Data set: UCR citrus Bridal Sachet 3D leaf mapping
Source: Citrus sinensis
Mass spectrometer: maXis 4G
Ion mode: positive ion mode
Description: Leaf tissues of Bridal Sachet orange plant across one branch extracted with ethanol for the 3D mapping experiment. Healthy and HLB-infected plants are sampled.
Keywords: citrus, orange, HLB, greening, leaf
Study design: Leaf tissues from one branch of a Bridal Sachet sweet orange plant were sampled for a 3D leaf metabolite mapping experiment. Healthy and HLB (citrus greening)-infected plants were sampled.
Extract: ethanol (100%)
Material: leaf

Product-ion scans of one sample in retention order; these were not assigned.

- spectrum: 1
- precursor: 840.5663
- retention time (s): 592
"mz","RA %"
"840.563","100"
"233.194","29"
"89.063","21"
"133.086","19"
"191.108","19"
"278.226","19"
"121.063","18"
"149.097","16"
"277.226","14"
"175.087","11"

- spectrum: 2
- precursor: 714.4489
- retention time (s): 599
"mz","RA %"
"714.448","100"
"711.536","7"
"711.505","6"
"463.245","6"
"246.100","4"
"641.365","4"
"712.382","4"
"479.246","3"
"600.334","3"
"208.979","3"

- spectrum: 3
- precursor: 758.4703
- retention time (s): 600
"mz","RA %"
"758.473","100"
"754.515","11"
"523.278","7"
"287.139","6"
"391.189","6"
"155.067","4"
"685.366","4"
"324.260","4"
"369.002","4"
"215.101","4"

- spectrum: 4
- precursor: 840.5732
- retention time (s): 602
"mz","RA %"
"840.579","100"
"233.193","25"
"177.116","11"
"277.213","10"
"823.534","9"
"133.085","9"
"199.104","9"
"221.137","9"
"165.093","8"
"136.130","8"

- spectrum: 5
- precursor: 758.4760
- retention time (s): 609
"mz","RA %"
"758.479","100"
"155.064","9"
"523.261","8"
"171.061","8"
"391.209","7"
"754.529","6"
"331.180","6"
"271.154","6"
"243.132","5"
"243.118","5"

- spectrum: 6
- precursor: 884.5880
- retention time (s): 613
"mz","RA %"
"884.597","100"
"133.087","39"
"177.109","19"
"279.163","18"
"867.552","18"
"183.099","14"
"441.266","14"
"277.223","13"
"278.229","12"
"159.115","12"

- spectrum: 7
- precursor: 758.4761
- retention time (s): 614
"mz","RA %"
"758.475","100"
"754.511","9"
"199.093","8"
"232.092","5"
"133.086","5"
"507.286","5"
"419.220","4"
"200.108","4"
"699.388","4"
"218.072","3"

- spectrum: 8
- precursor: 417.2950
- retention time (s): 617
"mz","RA %"
"417.300","100"
"89.058","27"
"372.328","18"
"163.075","14"
"369.178","11"
"123.118","11"
"344.084","11"
"210.896","10"
"400.286","10"
"133.045","10"

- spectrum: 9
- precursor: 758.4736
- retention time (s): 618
"mz","RA %"
"758.475","100"
"347.168","7"
"243.118","5"
"685.370","5"
"89.066","4"
"227.125","4"
"361.225","4"
"171.063","3"
"686.389","3"
"479.253","3"

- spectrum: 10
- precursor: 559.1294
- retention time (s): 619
"mz","RA %"
"559.129","100"
"233.197","16"
"277.214","15"
"371.097","14"
"225.063","13"
"357.067","12"
"447.263","12"
"223.059","11"
"226.055","10"
"299.059","9"

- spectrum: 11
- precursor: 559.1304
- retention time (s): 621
"mz","RA %"
"447.253","100"
"221.139","51"
"277.239","51"
"225.068","40"
"133.087","37"
"287.992","37"
"374.091","36"
"227.045","35"
"515.350","34"
"557.227","33"

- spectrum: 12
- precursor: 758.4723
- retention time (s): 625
"mz","RA %"
"758.477","100"
"754.512","14"
"331.167","11"
"685.395","7"
"755.527","6"
"686.402","5"
"235.211","4"
"523.271","4"
"289.140","4"
"524.268","4"

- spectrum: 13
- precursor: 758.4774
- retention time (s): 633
"mz","RA %"
"758.474","100"
"419.220","11"
"199.095","6"
"754.492","5"
"685.373","5"
"423.028","4"
"215.090","4"
"143.057","4"
"166.091","4"
"507.281","4"

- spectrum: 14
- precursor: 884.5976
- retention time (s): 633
"mz","RA %"
"884.590","100"
"233.197","15"
"147.081","12"
"87.045","10"
"135.078","10"
"565.320","9"
"819.439","9"
"89.044","9"
"159.120","8"
"277.214","8"

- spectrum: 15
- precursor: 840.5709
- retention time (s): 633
"mz","RA %"
"840.575","100"
"233.192","45"
"177.118","20"
"133.089","17"
"277.217","16"
"89.057","15"
"149.095","13"
"234.194","13"
"823.500","12"
"93.068","10"

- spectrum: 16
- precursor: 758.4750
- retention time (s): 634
"mz","RA %"
"758.472","100"
"755.526","7"
"232.095","7"
"754.565","5"
"323.143","5"
"199.094","4"
"435.220","4"
"681.459","4"
"155.068","4"
"271.152","4"

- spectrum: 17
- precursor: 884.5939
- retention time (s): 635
"mz","RA %"
"884.593","100"
"133.084","22"
"277.206","20"
"558.973","13"
"147.071","13"
"867.574","11"
"233.193","11"
"713.428","10"
"868.595","9"
"605.507","9"

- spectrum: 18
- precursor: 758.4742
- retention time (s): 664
"mz","RA %"
"758.475","100"
"754.530","7"
"686.377","5"
"755.526","3"
"133.086","3"
"315.180","3"
"331.167","3"
"685.388","3"
"188.071","3"
"183.104","3"

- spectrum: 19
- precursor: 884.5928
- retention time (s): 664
"mz","RA %"
"884.596","100"
"277.215","33"
"89.062","18"
"133.083","15"
"233.190","14"
"121.063","12"
"177.113","10"
"209.116","9"
"423.113","9"
"221.141","8"

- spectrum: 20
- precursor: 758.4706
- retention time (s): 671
"mz","RA %"
"758.475","100"
"754.523","11"
"755.529","6"
"133.086","6"
"391.203","4"
"331.170","4"
"479.243","3"
"131.069","3"
"737.497","3"
"756.543","3"

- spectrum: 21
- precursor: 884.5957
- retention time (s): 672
"mz","RA %"
"884.592","100"
"233.187","28"
"133.084","21"
"89.063","17"
"165.093","15"
"868.626","13"
"713.447","11"
"419.228","9"
"817.486","9"
"506.807","9"

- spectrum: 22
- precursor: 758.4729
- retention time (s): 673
"mz","RA %"
"758.474","100"
"754.530","12"
"755.518","11"
"331.174","5"
"756.533","4"
"685.390","3"
"646.294","3"
"166.102","3"
"257.138","3"
"167.107","3"

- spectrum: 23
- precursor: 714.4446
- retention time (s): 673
"mz","RA %"
"714.445","100"
"199.095","7"
"287.154","6"
"273.126","5"
"710.501","4"
"279.159","4"
"149.086","4"
"271.147","4"
"463.245","4"
"233.196","4"

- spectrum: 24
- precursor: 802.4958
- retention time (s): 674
"mz","RA %"
"802.500","100"
"798.545","10"
"287.146","6"
"799.542","5"
"199.098","4"
"227.127","3"
"479.233","3"
"552.308","3"
"375.196","3"
"523.277","3"

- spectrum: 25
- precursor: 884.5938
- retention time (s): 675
"mz","RA %"
"884.583","100"
"133.086","24"
"277.215","23"
"233.187","18"
"714.451","17"
"177.109","16"
"160.117","11"
"611.328","11"
"95.085","10"
"165.094","10"

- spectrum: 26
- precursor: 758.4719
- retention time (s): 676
"mz","RA %"
"758.471","100"
"755.545","11"
"754.528","9"
"215.082","6"
"199.091","5"
"171.064","5"
"271.144","5"
"756.541","5"
"419.230","4"
"507.271","3"

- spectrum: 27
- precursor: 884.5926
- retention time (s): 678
"mz","RA %"
"884.596","100"
"89.058","23"
"234.196","13"
"233.190","12"
"867.577","10"
"165.091","9"
"133.087","8"
"771.694","8"
"634.721","6"
"713.456","6"

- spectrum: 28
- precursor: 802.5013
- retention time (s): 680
"mz","RA %"
"802.502","100"
"243.127","12"
"798.536","10"
"199.090","9"
"375.200","8"
"287.138","8"
"567.294","7"
"799.564","6"
"730.408","6"
"347.163","6"

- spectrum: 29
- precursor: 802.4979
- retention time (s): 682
"mz","RA %"
"802.500","100"
"798.554","16"
"567.296","7"
"799.525","6"
"553.637","5"
"463.129","3"
"581.725","3"
"324.887","3"
"796.564","3"
"800.250","3"

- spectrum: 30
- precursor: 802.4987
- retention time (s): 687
"mz","RA %"
"802.501","100"
"798.549","12"
"551.305","7"
"199.095","6"
"89.058","5"
"238.137","4"
"463.251","4"
"287.149","4"
"243.125","4"
"729.393","4"

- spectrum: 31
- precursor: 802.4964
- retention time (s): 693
"mz","RA %"
"802.502","100"
"798.548","10"
"551.310","10"
"243.117","9"
"375.204","8"
"277.214","7"
"669.409","6"
"479.243","5"
"567.296","5"
"799.535","5"

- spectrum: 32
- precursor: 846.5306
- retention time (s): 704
"mz","RA %"
"846.527","100"
"842.595","14"
"842.553","12"
"287.149","8"
"216.094","7"
"808.009","7"
"89.060","6"
"844.600","6"
"713.445","6"
"563.967","6"

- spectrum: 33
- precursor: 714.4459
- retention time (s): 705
"mz","RA %"
"714.445","100"
"641.336","6"
"262.258","5"
"287.145","5"
"391.186","5"
"215.088","4"
"375.203","4"
"696.534","4"
"711.492","4"
"171.061","3"

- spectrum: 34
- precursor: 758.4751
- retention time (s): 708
"mz","RA %"
"758.471","100"
"754.538","6"
"507.283","4"
"243.118","3"
"244.126","3"
"331.169","3"
"234.202","3"
"685.369","3"
"463.258","3"
"755.510","3"

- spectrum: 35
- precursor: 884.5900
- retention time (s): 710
"mz","RA %"
"884.589","100"
"233.189","9"
"867.581","6"
"89.058","6"
"713.443","6"
"869.580","4"
"234.188","4"
"277.214","4"
"121.060","4"
"165.074","3"

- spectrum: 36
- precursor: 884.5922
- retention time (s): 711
"mz","RA %"
"884.597","100"
"233.189","16"
"277.218","14"
"165.087","13"
"147.069","11"
"868.556","11"
"177.111","11"
"867.573","9"
"133.093","9"
"83.047","8"

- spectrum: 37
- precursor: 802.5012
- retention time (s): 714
"mz","RA %"
"802.504","100"
"287.149","9"
"798.544","7"
"375.194","5"
"799.537","5"
"551.310","5"
"89.059","5"
"523.267","5"
"199.094","4"
"464.255","4"

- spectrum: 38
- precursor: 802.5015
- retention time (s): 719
"mz","RA %"
"802.497","100"
"798.553","9"
"287.152","5"
"331.170","4"
"670.419","4"
"199.096","4"
"303.152","4"
"271.146","3"
"389.227","3"
"215.088","3"

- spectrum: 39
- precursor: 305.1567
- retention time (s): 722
"mz","RA %"
"305.156","100"
"236.890","12"
"215.994","9"
"303.133","9"

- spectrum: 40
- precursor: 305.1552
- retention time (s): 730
"mz","RA %"
"305.158","100"
"184.886","12"
"91.053","11"
"260.133","9"
"303.130","5"

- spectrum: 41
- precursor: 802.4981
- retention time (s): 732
"mz","RA %"
"802.499","100"
"798.542","12"
"287.136","6"
"479.250","5"
"375.203","5"
"463.237","5"
"567.305","5"
"218.074","5"
"271.156","5"
"729.404","5"

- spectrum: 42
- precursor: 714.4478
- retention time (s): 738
"mz","RA %"
"714.447","100"
"287.147","7"
"711.507","6"
"479.249","6"
"199.095","4"
"463.250","4"
"581.365","3"
"710.496","3"
"127.036","3"
"155.070","3"

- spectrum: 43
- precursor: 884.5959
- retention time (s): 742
"mz","RA %"
"884.594","100"
"713.447","29"
"89.061","18"
"233.190","18"
"277.218","14"
"714.453","11"
"867.571","10"
"133.087","9"
"867.540","8"
"150.066","7"

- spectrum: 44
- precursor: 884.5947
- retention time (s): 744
"mz","RA %"
"884.597","100"
"233.186","10"
"713.451","10"
"133.080","8"
"89.058","6"
"867.578","5"
"121.064","4"
"147.082","4"
"714.430","4"
"177.116","3"

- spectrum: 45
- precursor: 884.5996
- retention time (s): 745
"mz","RA %"
"884.596","100"
"713.445","15"
"277.217","10"
"714.450","7"
"89.061","5"
"867.557","4"
"882.618","3"
"133.087","3"
"233.188","3"
"147.081","3"

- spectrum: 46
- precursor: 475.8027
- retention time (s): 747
"mz","RA %"
"475.804","100"
"467.291","81"
"473.329","57"
"464.814","54"
"411.227","50"
"449.284","38"
"133.086","30"
"454.291","29"
"233.188","26"
"431.776","25"

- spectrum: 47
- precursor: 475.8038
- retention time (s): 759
"mz","RA %"
"411.230","100"
"133.084","55"
"411.732","45"
"166.086","37"
"468.289","30"
"221.132","28"
"439.236","28"
"89.059","27"
"233.187","27"
"473.276","25"

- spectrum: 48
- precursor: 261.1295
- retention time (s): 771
"mz","RA %"
"261.130","100"
"210.881","4"

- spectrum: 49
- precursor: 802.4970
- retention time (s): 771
"mz","RA %"
"802.496","100"
"798.553","11"
"799.550","7"
"669.403","7"
"155.066","6"
"199.091","5"
"419.234","5"
"287.157","5"
"435.218","4"
"800.529","4"

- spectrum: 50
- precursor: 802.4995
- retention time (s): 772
"mz","RA %"
"802.499","100"
"798.543","10"
"479.250","8"
"227.126","6"
"523.268","6"
"199.095","6"
"127.033","5"
"799.547","5"
"799.485","5"
"89.060","5"

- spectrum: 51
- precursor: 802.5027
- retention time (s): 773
"mz","RA %"
"802.503","100"
"798.547","8"
"729.413","7"
"155.066","6"
"271.154","5"
"799.556","4"
"551.298","4"
"171.064","4"
"199.093","3"
"758.477","3"

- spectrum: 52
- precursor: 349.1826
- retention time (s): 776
"mz","RA %"
"349.186","100"
"347.173","10"
"311.170","7"
"162.984","6"
"240.266","5"
"248.057","5"

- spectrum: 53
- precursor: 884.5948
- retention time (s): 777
"mz","RA %"
"884.593","100"
"713.442","36"
"714.451","15"
"277.216","11"
"133.085","9"
"89.059","6"
"867.575","6"
"715.438","5"
"233.189","5"
"868.582","5"

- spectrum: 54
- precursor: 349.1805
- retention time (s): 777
"mz","RA %"
"349.184","100"
"347.165","15"

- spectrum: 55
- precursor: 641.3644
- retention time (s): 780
"mz","RA %"
"641.371","100"
"639.360","25"
"311.137","4"
"500.299","3"
"306.958","3"
"574.300","3"
"639.435","3"
"537.338","3"
"473.958","3"
"597.321","3"

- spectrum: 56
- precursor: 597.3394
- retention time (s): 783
"mz","RA %"
"597.344","100"
"595.347","28"
"310.312","16"
"311.315","11"
"312.315","5"
"310.346","4"
"594.593","4"
"135.014","3"
"235.990","3"
"139.074","3"

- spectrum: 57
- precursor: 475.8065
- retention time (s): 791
"mz","RA %"
"133.084","100"
"177.115","85"
"467.304","82"
"287.149","77"
"411.229","70"
"465.316","64"
"473.306","58"
"232.243","53"
"464.807","53"
"321.248","48"

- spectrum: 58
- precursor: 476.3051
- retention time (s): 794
"mz","RA %"
"467.285","100"
"133.087","97"
"411.230","82"
"89.058","71"
"459.265","70"
"210.114","69"
"254.144","69"
"282.180","65"
"460.285","45"
"177.108","40"

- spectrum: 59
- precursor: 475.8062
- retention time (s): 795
"mz","RA %"
"411.227","100"
"133.087","70"
"89.060","58"
"210.116","38"
"233.191","33"
"409.249","32"
"459.294","30"
"177.112","29"
"408.750","29"
"277.218","28"

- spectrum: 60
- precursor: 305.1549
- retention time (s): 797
"mz","RA %"
"305.156","100"
"303.140","16"

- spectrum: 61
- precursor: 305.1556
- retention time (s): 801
"mz","RA %"
"305.156","100"
"303.150","17"
"91.052","6"
"191.030","5"

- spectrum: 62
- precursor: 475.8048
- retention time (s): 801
"mz","RA %"
"467.290","100"
"89.060","97"
"473.325","90"
"233.188","76"
"133.086","72"
"409.242","58"
"464.811","57"
"175.095","55"
"277.222","53"
"326.202","53"

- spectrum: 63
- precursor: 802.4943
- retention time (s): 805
"mz","RA %"
"802.496","100"
"798.546","10"
"729.404","6"
"669.419","5"
"287.148","4"
"215.084","4"
"375.191","4"
"155.066","3"
"479.240","3"
"799.526","3"

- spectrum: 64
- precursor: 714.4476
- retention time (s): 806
"mz","RA %"
"714.450","100"
"711.495","6"
"463.248","5"
"287.144","4"
"581.363","4"
"479.243","3"
"215.089","3"
"199.097","3"
"155.068","2"
"127.039","2"

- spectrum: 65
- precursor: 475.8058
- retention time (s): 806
"mz","RA %"
"89.059","100"
"233.190","99"
"459.277","96"
"411.225","71"
"411.723","67"
"133.087","66"
"467.296","56"
"277.216","55"
"113.138","41"
"408.782","36"

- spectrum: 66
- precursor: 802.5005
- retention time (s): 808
"mz","RA %"
"802.500","100"
"798.546","9"
"199.091","4"
"799.559","4"
"729.403","3"
"200.104","3"
"669.432","3"
"391.196","2"
"523.271","2"
"246.107","2"

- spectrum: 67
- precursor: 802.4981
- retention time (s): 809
"mz","RA %"
"802.498","100"
"798.539","8"
"287.147","5"
"464.253","4"
"215.087","4"
"277.221","3"
"435.213","3"
"419.225","3"
"800.538","3"
"552.304","3"

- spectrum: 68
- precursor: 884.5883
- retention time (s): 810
"mz","RA %"
"884.590","100"
"713.441","47"
"714.446","19"
"277.212","11"
"233.190","8"
"867.584","7"
"715.447","4"
"133.087","4"
"147.081","4"
"868.550","4"

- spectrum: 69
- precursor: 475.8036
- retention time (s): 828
"mz","RA %"
"464.813","100"
"133.086","83"
"459.279","80"
"475.809","68"
"282.179","61"
"348.217","58"
"254.146","52"
"465.817","52"
"411.232","49"
"89.058","48"

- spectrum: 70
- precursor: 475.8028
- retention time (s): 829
"mz","RA %"
"475.806","100"
"467.299","87"
"464.818","76"
"459.282","61"
"408.750","55"
"451.223","49"
"133.084","48"
"411.230","45"
"473.329","45"
"277.216","42"

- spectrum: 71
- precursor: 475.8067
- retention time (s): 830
"mz","RA %"
"475.802","100"
"177.114","60"
"370.238","56"
"89.057","54"
"473.325","49"
"389.212","39"
"474.293","37"
"296.208","35"
"348.222","34"
"133.081","32"

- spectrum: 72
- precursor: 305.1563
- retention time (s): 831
"mz","RA %"
"305.155","100"
"113.056","6"
"80.949","5"
"138.909","4"
"208.166","4"

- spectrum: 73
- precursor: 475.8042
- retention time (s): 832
"mz","RA %"
"177.113","100"
"408.755","88"
"149.099","83"
"473.340","82"
"221.131","78"
"89.059","75"
"467.297","75"
"411.221","70"
"282.174","62"
"277.208","58"

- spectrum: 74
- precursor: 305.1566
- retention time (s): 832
"mz","RA %"
"305.157","100"
"303.136","9"
"91.053","5"
"113.058","5"
"264.962","4"

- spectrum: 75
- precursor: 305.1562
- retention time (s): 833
"mz","RA %"
"305.155","100"
"303.140","15"
"162.998","6"
"80.941","5"

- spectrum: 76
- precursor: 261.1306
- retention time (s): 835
"mz","RA %"
"261.128","100"
"261.169","11"

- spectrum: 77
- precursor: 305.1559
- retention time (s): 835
"mz","RA %"
"305.154","100"
"303.138","25"
"82.943","11"
"236.054","8"
"129.987","5"

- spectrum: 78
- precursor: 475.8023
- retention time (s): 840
"mz","RA %"
"408.754","100"
"121.066","94"
"165.089","86"
"277.223","79"
"459.307","66"
"467.793","66"
"411.232","59"
"89.055","54"
"133.077","49"
"279.156","45"

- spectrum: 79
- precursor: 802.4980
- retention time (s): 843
"mz","RA %"
"802.499","100"
"669.413","7"
"798.545","6"
"799.546","5"
"199.089","3"
"523.266","3"
"229.105","3"
"729.409","3"
"463.265","3"
"435.228","3"

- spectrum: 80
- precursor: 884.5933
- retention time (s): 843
"mz","RA %"
"884.595","100"
"713.444","55"
"714.447","48"
"133.087","21"
"233.191","19"
"277.215","15"
"757.484","13"
"89.053","11"
"87.042","10"
"147.082","9"

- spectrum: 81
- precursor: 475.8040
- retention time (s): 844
"mz","RA %"
"467.296","100"
"464.811","98"
"475.806","71"
"113.135","55"
"408.750","49"
"411.228","47"
"459.280","46"
"278.220","43"
"465.316","42"
"234.216","33"

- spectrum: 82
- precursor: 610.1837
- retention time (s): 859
"mz","RA %"
"610.181","100"
"355.069","77"
"239.095","47"
"299.061","31"
"285.012","28"
"356.067","24"
"418.992","22"
"167.055","19"
"266.999","19"
"400.986","17"

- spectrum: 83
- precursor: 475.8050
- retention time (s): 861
"mz","RA %"
"467.295","100"
"475.800","97"
"464.815","96"
"113.132","88"
"411.730","88"
"411.221","87"
"89.058","76"
"188.105","70"
"473.333","68"
"133.085","63"

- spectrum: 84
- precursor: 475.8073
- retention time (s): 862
"mz","RA %"
"133.090","100"
"89.060","98"
"464.813","83"
"475.802","79"
"467.293","74"
"177.109","69"
"460.270","69"
"408.757","67"
"149.136","55"
"263.980","53"

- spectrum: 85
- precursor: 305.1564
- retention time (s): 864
"mz","RA %"
"305.156","100"
"303.143","17"
"148.937","4"
"90.977","4"
"212.237","3"
"170.031","2"

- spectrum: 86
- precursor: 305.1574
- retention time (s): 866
"mz","RA %"
"305.155","100"
"303.140","28"
"154.972","4"
"213.032","4"

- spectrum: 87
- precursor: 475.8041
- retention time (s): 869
"mz","RA %"
"89.062","100"
"411.231","78"
"467.787","61"
"464.824","55"
"467.290","50"
"177.112","49"
"475.800","46"
"133.083","40"
"411.722","38"
"221.133","33"

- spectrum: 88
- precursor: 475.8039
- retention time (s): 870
"mz","RA %"
"467.295","100"
"475.811","65"
"131.070","54"
"89.059","44"
"177.111","39"
"210.116","36"
"119.050","35"
"411.234","33"
"133.088","30"
"303.229","30"

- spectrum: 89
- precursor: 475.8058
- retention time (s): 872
"mz","RA %"
"467.289","100"
"411.225","80"
"475.802","61"
"177.106","47"
"467.790","45"
"277.217","39"
"409.241","34"
"464.825","33"
"460.273","32"
"296.198","31"

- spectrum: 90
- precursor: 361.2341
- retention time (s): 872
"mz","RA %"
"361.238","100"
"226.952","35"
"158.966","11"
"90.977","8"
"175.097","5"
"175.948","5"
"227.044","4"
"222.967","4"
"228.123","3"
"359.212","3"

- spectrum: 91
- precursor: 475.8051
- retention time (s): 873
"mz","RA %"
"475.803","100"
"411.230","90"
"464.815","52"
"113.136","50"
"412.736","48"
"233.188","45"
"467.296","45"
"89.055","43"
"165.088","43"
"459.278","42"

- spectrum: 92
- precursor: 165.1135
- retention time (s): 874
"mz","RA %"
"165.115","100"
"107.060","30"
"148.085","21"
"124.084","18"
"125.082","13"
"149.080","10"
"121.960","9"
"108.059","9"
"123.093","8"

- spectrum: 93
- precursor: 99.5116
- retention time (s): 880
"mz","RA %"
"97.008","100"
"88.004","24"
"98.006","20"
"92.946","7"

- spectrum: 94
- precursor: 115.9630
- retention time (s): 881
"mz","RA %"
"115.963","100"
"74.936","59"
"92.947","17"
"104.013","10"
"101.004","5"
"102.944","5"

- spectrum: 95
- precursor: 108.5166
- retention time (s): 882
"mz","RA %"
"96.008","100"
"87.002","35"
"95.027","12"
"85.005","12"
"77.998","11"
"98.013","8"
"95.007","7"
"85.049","6"

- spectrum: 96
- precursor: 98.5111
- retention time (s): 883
"mz","RA %"
"87.003","100"
"96.008","96"
"97.007","33"
"78.999","17"
"78.000","15"

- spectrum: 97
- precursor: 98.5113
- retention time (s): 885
"mz","RA %"
"96.009","100"
"87.003","53"
"86.005","40"
"97.009","23"
"77.998","17"
"95.014","14"
"88.005","11"
"90.947","8"

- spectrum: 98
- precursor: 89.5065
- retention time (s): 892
"mz","RA %"
"87.003","100"
"86.005","15"
"77.997","7"
"88.002","2"

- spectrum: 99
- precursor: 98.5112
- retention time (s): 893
"mz","RA %"
"87.004","100"
"96.008","63"
"77.997","8"
"95.012","4"
"86.006","4"
"88.002","3"
"90.944","3"
"87.025","3"

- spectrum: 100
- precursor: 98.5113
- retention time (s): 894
"mz","RA %"
"87.003","100"
"96.008","75"
"90.946","18"
"86.009","9"
"95.009","8"
"77.997","5"
"82.996","5"
"86.051","5"
"97.007","4"
"89.939","2"

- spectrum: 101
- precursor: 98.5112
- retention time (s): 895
"mz","RA %"
"96.007","100"
"87.002","93"
"95.012","26"
"86.004","18"
"90.946","11"
"88.025","7"
"89.955","4"

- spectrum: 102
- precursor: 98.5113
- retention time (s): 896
"mz","RA %"
"87.004","100"
"96.008","93"
"86.006","15"
"90.004","10"
"95.011","9"
"96.110","5"
"88.006","4"
"96.034","4"
"90.945","4"

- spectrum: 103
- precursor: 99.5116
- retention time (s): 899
"mz","RA %"
"87.003","100"
"96.009","74"
"90.946","22"
"86.006","11"
"86.976","10"
"77.996","9"
"76.968","8"
"97.010","8"
"81.937","7"
